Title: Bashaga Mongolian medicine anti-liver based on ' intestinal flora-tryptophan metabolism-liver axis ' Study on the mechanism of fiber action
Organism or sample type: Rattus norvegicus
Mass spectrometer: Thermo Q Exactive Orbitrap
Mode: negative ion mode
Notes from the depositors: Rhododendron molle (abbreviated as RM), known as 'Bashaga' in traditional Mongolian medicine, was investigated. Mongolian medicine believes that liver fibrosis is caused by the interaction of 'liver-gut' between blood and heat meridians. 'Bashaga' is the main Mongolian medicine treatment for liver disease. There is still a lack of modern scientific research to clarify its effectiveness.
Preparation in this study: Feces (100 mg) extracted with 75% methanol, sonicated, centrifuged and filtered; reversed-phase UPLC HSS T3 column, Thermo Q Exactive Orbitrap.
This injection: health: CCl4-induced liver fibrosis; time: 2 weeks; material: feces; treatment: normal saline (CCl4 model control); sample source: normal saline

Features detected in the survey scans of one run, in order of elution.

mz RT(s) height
328.052 742 9.1e4
488.881 742 8.1e4
165.916 742 7.5e4
109.003 742 7.2e4
197.010 742 7.2e4
117.019 742 6.9e4
143.921 742 6.0e4
180.890 742 3.1e4
308.816 742 3.0e4
186.030 742 2.8e4
194.010 742 2.8e4
118.926 744 1.5e5
235.843 744 1.5e5
421.226 744 1.4e5
188.903 744 1.2e5
144.019 744 1.0e5
538.372 744 1.0e5
146.959 744 9.3e4
116.923 744 8.7e4
146.971 744 8.0e4
762.536 744 7.8e4
109.998 744 6.0e4
152.920 744 5.8e4
164.009 744 5.7e4
106.040 744 5.3e4
509.331 744 4.9e4
573.452 744 3.4e4
521.382 744 3.2e4
295.923 744 2.9e4
207.914 744 2.9e4
187.025 746 1.2e5
303.883 746 1.0e5
142.923 748 1.7e5
121.998 748 1.4e5
140.024 748 7.4e4
553.320 748 6.5e4
578.973 750 1.8e5
397.226 750 4.9e4
818.729 750 4.8e4
237.839 750 4.5e4
